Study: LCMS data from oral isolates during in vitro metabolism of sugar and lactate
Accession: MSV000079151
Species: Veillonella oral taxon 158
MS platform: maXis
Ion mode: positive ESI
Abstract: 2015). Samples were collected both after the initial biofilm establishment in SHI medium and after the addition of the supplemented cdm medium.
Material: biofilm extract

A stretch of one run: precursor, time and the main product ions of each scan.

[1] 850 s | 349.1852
133.0986 5
147.1152 5
156.1473 4
213.0113 5
216.9184 5
282.9491 5
304.0991 6
305.2489 5
306.1884 3
319.1165 3
347.1531 6
347.2162 6
347.3120 4
349.1838 100

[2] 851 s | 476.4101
135.0053 18
167.9924 18
169.9819 9
172.1136 7
173.1334 7
195.0497 7
209.0218 8
219.1134 7
270.9774 16
292.2062 9
297.1634 8
308.2360 7
309.9855 8
310.3095 20
311.3144 11
313.1753 8
324.2780 8
350.3004 7
392.8857 10
393.0988 8
409.0565 8
418.2771 7
432.3334 8
433.3392 12
434.3466 10
435.3596 11
435.3871 9
439.3637 7
445.2821 8
460.3452 10
473.3234 8
473.4689 7
474.1077 7
474.3287 13
474.4042 42
476.4087 100

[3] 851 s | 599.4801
136.1117 14
150.1266 100
156.1361 12
158.9653 11
164.1499 10
172.1118 23
197.0951 11
210.1801 10
226.9477 11
255.1745 10
265.2286 10
284.2730 9
285.2100 12
288.0233 12
298.2209 15
312.3177 19
315.1966 20
318.0047 11
321.2567 11
339.3396 10
343.2295 10
344.0374 13
545.3518 10
551.9105 12
555.4695 10
560.4856 14
561.4030 14
577.2313 10
596.4415 32
596.5190 33
596.6046 30
597.1862 11
597.3487 10
597.4564 84
597.6047 17
599.4782 96

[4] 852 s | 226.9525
100.0127 64
100.1122 67
110.1010 50
116.9709 48
117.0742 50
128.1423 59
134.0947 62
142.1586 48
153.1651 60
154.0605 50
155.1047 57
158.0932 60
158.9651 56
166.0635 92
167.0601 62
169.0596 61
169.1036 59
171.1048 78
180.9420 50
181.0866 71
182.0789 59
184.2041 51
185.0016 66
188.1058 66
197.1055 71
198.1192 51
199.1205 58
208.1654 57
209.1026 100
210.1197 47
210.1427 49
211.1216 66
212.1323 47
225.1280 66
225.1403 52
225.1973 47

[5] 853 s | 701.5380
116.0579 18
137.1181 19
148.0365 17
150.1282 100
151.1278 48
158.9610 47
173.0759 19
205.1015 20
206.0066 63
207.0242 19
217.1037 22
226.9478 27
252.2646 19
265.1867 18
268.1930 19
305.2491 18
379.1497 23
425.1311 21
430.9099 35
447.3258 21
461.3298 26
562.4147 17
569.4481 20
630.4963 19
632.5460 17
633.4604 21
633.5715 21
635.5356 26
659.5065 18
698.4342 18
698.4768 20
698.6465 32
699.3921 49
699.5606 34
699.6805 27
701.5385 52

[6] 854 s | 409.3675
133.0918 4
134.1016 4
135.0035 4
147.1105 6
148.1139 6
149.1281 4
163.1069 5
171.1204 6
172.1137 4
172.1320 6
179.1901 7
184.0742 4
199.1486 4
224.8868 4
245.2213 4
248.2975 4
255.2140 5
257.9576 4
267.2118 5
270.9756 7
271.2358 5
272.2495 5
283.2421 11
284.2448 4
297.9119 4
303.0971 4
310.3011 4
323.2505 4
337.2169 4
337.2790 5
338.3361 5
341.1717 4
369.1723 4
390.3064 5
407.3531 11
409.3643 100

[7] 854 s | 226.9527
90.9738 83
111.1180 79
123.1172 49
128.1472 57
145.9565 100
156.1026 83
158.8699 63
158.9589 69
167.1810 44
170.0884 63
183.0388 66
184.2007 94
198.1108 67
199.1205 94
210.1169 63
211.1334 67
225.1406 67
225.2099 74

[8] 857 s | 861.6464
135.1037 7
140.1370 7
149.9775 10
150.1290 35
151.1286 9
158.9652 7
172.1191 8
181.1053 8
226.9552 12
306.2130 8
323.2576 7
343.3477 7
402.3904 10
423.2373 7
436.0081 9
436.2159 7
440.2530 7
481.3359 8
494.5668 9
519.1873 7
592.4448 9
635.3729 7
653.4893 7
667.4366 9
667.4777 7
668.5117 7
688.4008 7
725.5466 8
742.5729 7
791.5566 8
793.5568 7
858.4988 7
858.7191 9
859.0846 14
859.6493 22
861.6399 100

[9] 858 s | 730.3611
108.0826 11
116.0542 23
135.1059 15
144.0656 12
150.1267 100
151.1302 18
172.1124 22
174.1798 12
204.0885 14
211.1449 12
215.1458 13
217.1044 12
263.0938 13
305.1481 24
310.3115 15
335.2169 12
338.1597 21
370.1263 12
434.2063 14
461.3151 13
478.2494 18
539.8492 14
567.4901 12
606.5120 12
611.5002 12
619.4806 12
687.4510 14
691.4044 17
726.5502 17
727.4821 21
727.5757 17
727.5963 15
728.4670 12
728.5123 16
728.6801 17
728.7003 19

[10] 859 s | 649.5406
109.0966 5
131.0857 5
134.9971 5
135.1048 9
143.0878 5
150.0894 5
150.1271 100
151.1305 10
172.1197 8
200.1523 5
258.2354 5
264.2677 8
313.2033 7
323.2525 11
346.2075 5
359.2158 13
360.2198 8
361.2400 7
362.2615 5
365.2400 5
369.0840 5
375.2267 5
378.1546 8
438.3129 5
442.3470 6
607.4810 7
609.4277 7
609.4998 6
611.4440 9
646.4450 13
646.5219 6
646.6247 19
647.4584 24
647.5139 20
647.6358 6
649.5359 83

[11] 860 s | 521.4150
136.1128 1
161.1251 1
168.1728 1
212.1073 3
216.1376 1
223.1079 1
226.2224 1
232.1182 1
270.2799 2
270.3163 4
271.3155 1
281.2940 1
282.3063 1
284.2980 1
309.2217 1
310.3088 18
311.3129 4
312.3090 1
336.2046 1
341.3511 1
417.3206 1
431.7954 1
477.3003 1
477.3995 1
479.4113 1
481.3387 2
482.3500 1
483.3546 1
500.3613 1
501.4064 1
507.7948 1
517.5867 1
518.4717 2
519.3789 1
519.4718 5
521.4105 100

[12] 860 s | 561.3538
99.0416 7
135.1011 6
138.1180 6
150.1273 31
151.1337 18
159.1104 6
164.1427 9
165.9913 6
195.0021 12
199.1819 6
207.1239 6
220.0863 7
228.0820 7
232.0727 6
233.1989 7
275.2057 6
310.3087 64
311.3156 17
344.2067 8
372.2310 44
373.2314 7
374.2337 21
377.0675 7
394.4060 7
458.3697 6
517.4388 8
518.1981 6
522.3846 6
540.5653 7
558.4154 7
558.4943 13
558.5739 13
559.4312 33
559.4998 15
559.5785 6
561.3484 100

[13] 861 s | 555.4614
109.0986 3
116.0533 3
130.0962 2
138.1343 3
145.1039 3
150.1238 12
157.0960 3
163.1524 3
185.9606 3
199.1903 3
201.0456 2
207.0896 3
216.9251 3
266.1223 3
269.1514 3
302.1859 3
352.9046 4
372.2408 3
388.2206 3
390.1920 3
403.0126 3
503.4450 3
513.3439 2
513.4041 5
516.4983 3
517.4107 2
536.4642 3
552.3680 2
552.4556 5
552.5466 2
552.6332 4
552.7329 4
553.3936 10
553.4447 11
553.5619 5
555.4578 100

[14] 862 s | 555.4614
135.0054 2
136.1086 2
150.1273 5
173.1307 2
205.0813 2
217.1040 2
226.9476 2
243.1809 3
276.1642 3
278.1887 2
284.2124 2
304.2585 2
321.9989 2
333.9680 2
341.2117 2
342.2050 2
354.2221 2
392.2072 2
420.8736 3
454.3142 2
483.4434 4
489.2971 2
512.4131 2
513.4156 3
515.0051 2
515.4042 3
516.4289 2
517.4520 3
517.5464 2
552.4460 4
552.5544 3
552.6282 2
552.6772 2
553.4041 9
553.5571 4
555.4567 100

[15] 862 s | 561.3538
88.0235 13
116.0533 12
128.9842 13
136.1103 12
150.1263 100
151.1335 24
153.0738 13
164.0485 14
164.1377 13
166.0156 12
167.9908 18
171.1202 13
171.9737 13
172.1213 17
218.0393 13
243.2057 13
248.0934 12
256.2628 13
310.3060 41
315.1045 17
315.3130 14
366.3400 14
372.2289 25
374.2276 18
375.2652 12
394.4148 16
519.4678 16
521.3974 20
522.4485 13
523.4125 12
558.5043 30
558.5569 36
559.4188 39
559.4930 40
559.5530 39
561.3454 74

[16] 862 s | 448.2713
94.0748 6
109.0114 6
116.0556 6
135.0005 6
143.0830 6
158.9704 6
167.9928 56
168.9919 7
169.9926 5
221.2069 5
226.9518 7
227.9620 4
236.1441 5
242.9264 4
243.0847 4
243.9480 6
282.2130 6
288.1717 7
314.9891 5
350.9896 6
362.3021 4
364.2328 6
378.2396 7
381.1131 7
381.3191 6
381.9139 6
382.9998 5
391.2265 5
393.2169 4
405.0251 5
418.3379 4
433.3935 5
445.3376 4
446.3675 13
448.2712 100

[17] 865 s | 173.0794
148.9824 7
159.0934 11
159.9706 6
160.0864 6
160.1041 6
171.1064 10
173.0787 100

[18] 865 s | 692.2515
134.0971 12
135.1007 12
136.1050 13
150.1271 100
156.1401 19
172.1107 10
173.1189 10
206.1919 11
217.1068 11
226.9543 12
244.9848 10
278.1694 10
287.0350 10
345.1031 16
370.1260 13
371.1407 14
383.3045 10
395.3042 11
404.2974 10
420.8907 11
422.8818 20
445.2534 10
469.9303 12
547.4665 14
548.4709 12
626.4556 12
633.5558 10
651.4515 10
688.6659 15
689.5161 56
689.6842 22
690.4752 10
690.5376 14
690.6027 10
690.6926 11
692.2487 30

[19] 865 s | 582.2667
109.1051 9
134.0960 10
136.1125 22
150.1275 77
151.1290 18
195.1278 10
197.1066 10
204.0826 12
263.1588 9
280.1912 9
282.2793 100
283.2833 21
300.9913 27
309.9790 11
362.2158 10
375.9642 9
394.1339 10
453.2978 9
483.3384 9
510.3693 11
535.3970 9
539.4252 31
541.4415 11
543.2463 9
543.4420 11
544.5526 11
577.4714 14
579.4132 44
579.4584 21
579.4978 17
579.5673 22
579.5740 17
580.4249 23
580.4850 22
580.5856 34
582.2648 35

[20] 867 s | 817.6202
150.1274 26
151.1312 16
161.1027 8
184.0723 32
196.1130 9
199.1486 8
217.0992 8
226.2109 7
227.9503 8
270.9776 12
283.2072 7
311.2871 8
313.2177 8
341.8926 7
344.1927 7
355.2684 8
361.2048 7
370.2438 7
382.2568 7
441.2767 7
491.3426 7
542.9297 10
610.9068 12
615.4901 8
696.8181 8
701.4910 8
755.6168 9
772.5729 7
810.2156 7
814.5576 18
814.7016 15
815.0947 10
815.5224 8
815.5735 15
815.6484 14
817.6163 100

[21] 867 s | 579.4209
131.1679 25
134.0993 27
150.1269 79
151.1353 25
164.1405 22
172.1121 33
212.1091 23
226.9478 26
267.2128 24
282.2808 80
295.1489 25
303.1630 29
305.2039 24
310.3131 23
343.3139 34
373.1714 26
437.3120 22
442.2722 25
513.3856 22
516.4837 23
537.4235 24
537.5999 22
538.2248 22
539.4194 33
543.4484 23
562.4100 28
564.9283 25
576.0179 23
576.4402 25
576.4995 52
576.5545 34
577.2578 26
577.3533 26
577.4592 100
577.5441 47
579.4125 100

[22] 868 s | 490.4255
135.0018 6
147.0953 9
150.9783 7
160.0988 7
163.0891 7
167.9953 10
172.1137 6
175.0898 6
177.0517 13
195.0584 10
201.1588 8
211.1507 6
212.2018 7
216.9198 16
217.1031 9
218.9212 7
221.9092 7
223.1531 6
226.9491 10
249.0789 7
266.2896 6
270.3184 6
294.1828 6
312.3025 7
322.3064 7
339.3224 6
340.3340 7
362.9154 7
425.1267 6
447.3549 17
448.2902 7
448.3658 8
449.3723 9
487.4074 12
488.4199 28
490.4248 100

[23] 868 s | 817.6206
135.0134 10
150.1287 59
158.9643 13
172.1178 10
184.0744 38
185.0800 12
196.1142 20
204.1250 12
210.1830 11
216.9272 9
226.9526 15
264.1181 12
270.9731 31
286.9503 10
314.9953 11
356.1804 11
362.9218 12
376.1952 9
390.1961 10
430.9074 16
437.3388 9
469.9167 9
503.3164 9
572.8790 10
574.0991 10
611.8927 11
652.5330 9
657.2695 9
732.5090 16
748.4358 9
753.5630 11
813.6667 13
815.5091 11
815.5741 24
815.6159 12
817.6121 100

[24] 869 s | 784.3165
100.0784 15
116.0520 28
150.1275 73
151.1269 33
156.1368 98
164.1405 15
172.1151 100
184.0724 33
198.9745 18
215.1838 16
216.9332 16
267.2747 18
270.9770 18
287.0280 15
329.1882 19
409.1495 16
423.1541 46
424.1573 41
425.1529 15
426.1490 15
427.1906 18
471.0994 17
473.1034 19
485.3212 93
486.3266 56
487.3180 22
491.1750 20
517.2936 31
583.0031 21
595.1931 23
596.1965 37
718.4652 24
781.5372 17
781.5815 27
782.5823 28
784.3098 77

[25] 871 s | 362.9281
90.9776 4
150.1262 13
151.1374 12
158.9615 65
158.9948 11
159.8270 5
159.9629 7
190.1612 9
226.9511 100
227.1097 9
227.1577 6
227.9593 11
228.9218 13
240.0525 18
243.1005 6
263.1908 7
306.1608 8
320.9538 5
360.3542 5
361.1715 23
361.2388 7
361.3636 5

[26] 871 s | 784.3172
116.0508 22
123.0995 12
137.1353 13
146.9777 13
150.1272 100
151.1306 31
156.1382 20
172.1160 24
174.1116 12
184.0752 20
203.9545 16
217.1022 21
226.9478 25
256.1516 14
265.2514 13
326.0689 12
328.1725 17
329.1806 34
359.2206 13
392.1053 13
423.1569 18
425.1483 12
426.1842 12
471.1046 16
479.2555 12
485.3217 26
486.3245 16
517.2907 25
597.1935 17
599.5675 14
728.7168 13
780.5554 13
781.5098 17
781.5637 20
782.5601 16
784.3089 24
